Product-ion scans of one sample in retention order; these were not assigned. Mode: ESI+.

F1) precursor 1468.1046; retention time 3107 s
Peak m/z | 732.7195 | 733.6542 | 734.6700 | 735.6374 | 736.6794 | 746.6705 | 747.6693 | 748.6699 | 749.7142 | 750.7493 | 916.8818 | 917.7666 | 918.7605 | 919.7292 | 1409.1909
INTENSITY | 2227 | 7095 | 10000 | 7095 | 3079 | 446 | 947 | 1493 | 1061 | 289 | 212 | 543 | 492 | 254 | 599

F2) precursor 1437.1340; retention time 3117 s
Peak m/z | 705.7062 | 706.6725 | 719.7092 | 732.6608 | 733.5957 | 746.6808 | 915.7029 | 916.6548
INTENSITY | 6128 | 944 | 310 | 10000 | 1106 | 931 | 8652 | 1108

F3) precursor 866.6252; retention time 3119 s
Peak m/z | 522.6715 | 523.6375 | 524.6745 | 540.6513 | 541.6116 | 542.5874 | 655.7210 | 681.7144 | 703.9976 | 704.6155 | 755.8215 | 807.6759 | 808.6852 | 848.7147 | 849.6773
INTENSITY | 380 | 444 | 986 | 3599 | 6016 | 10000 | 494 | 279 | 559 | 906 | 264 | 534 | 1020 | 1318 | 252

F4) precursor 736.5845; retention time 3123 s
Peak m/z | 184.0093 | 184.9866 | 185.9733 | 186.9878 | 475.9092 | 522.5938 | 677.5333
INTENSITY | 10000 | 1204 | 1060 | 250 | 351 | 261 | 244

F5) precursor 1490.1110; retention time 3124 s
Peak m/z | 727.7151 | 732.6692 | 733.6636 | 746.6503 | 747.6710 | 758.6788 | 759.6442 | 772.7025 | 773.6693 | 786.6476 | 915.7003 | 916.7427 | 941.7045 | 942.8202 | 1432.0829
INTENSITY | 302 | 9155 | 8013 | 1323 | 1159 | 10000 | 9507 | 1348 | 1372 | 226 | 538 | 542 | 470 | 539 | 1056

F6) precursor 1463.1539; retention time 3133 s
Peak m/z | 705.6089 | 719.6838 | 758.5862 | 759.2579 | 772.6626 | 941.6379 | 1404.1604
INTENSITY | 5508 | 354 | 10000 | 334 | 924 | 9219 | 213

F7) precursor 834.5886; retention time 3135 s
Peak m/z | 184.0055 | 185.0242 | 186.0321 | 207.9751 | 627.6248 | 649.6577 | 747.6089
INTENSITY | 10000 | 2432 | 696 | 360 | 364 | 1689 | 757

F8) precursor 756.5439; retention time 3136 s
Peak m/z | 184.0024 | 571.6057 | 572.6058 | 573.5878 | 695.7741 | 696.6361 | 697.5416
INTENSITY | 883 | 453 | 2142 | 1566 | 1278 | 10000 | 9077

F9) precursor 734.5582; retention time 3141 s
Peak m/z | 184.0367 | 185.0143 | 186.0679
INTENSITY | 10000 | 2783 | 1053

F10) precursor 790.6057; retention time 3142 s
Peak m/z | 183.9760 | 591.5890 | 603.5990 | 604.6664 | 605.6119 | 649.5552 | 692.4900 | 731.9620 | 732.6183
INTENSITY | 1536 | 459 | 235 | 267 | 2954 | 894 | 715 | 482 | 10000

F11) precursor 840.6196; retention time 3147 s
Peak m/z | 629.6968 | 641.7860 | 653.7482 | 654.7645 | 655.6860 | 755.7565 | 780.7740 | 781.6714 | 782.7312 | 822.8009
INTENSITY | 851 | 246 | 1154 | 1913 | 10000 | 243 | 293 | 529 | 6650 | 587

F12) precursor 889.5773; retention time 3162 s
Peak m/z | 95.0854 | 97.1012 | 109.1010 | 120.9667 | 203.0528 | 265.0089 | 283.0193 | 284.0228 | 285.0239 | 605.5528 | 606.5541 | 607.5587
INTENSITY | 522 | 235 | 435 | 234 | 645 | 634 | 10000 | 3130 | 2073 | 238 | 460 | 1141

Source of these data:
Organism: Homo sapiens
Acquired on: LTQ Orbitrap Velos
Study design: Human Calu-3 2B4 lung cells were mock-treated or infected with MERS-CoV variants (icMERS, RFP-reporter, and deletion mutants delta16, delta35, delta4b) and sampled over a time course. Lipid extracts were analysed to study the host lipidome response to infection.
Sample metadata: time: 12 hours; method: lipidomics, positive mode; treatment: MERS-CoV delta4b mutant infection; material: Calu-3 2B4 cells
Title: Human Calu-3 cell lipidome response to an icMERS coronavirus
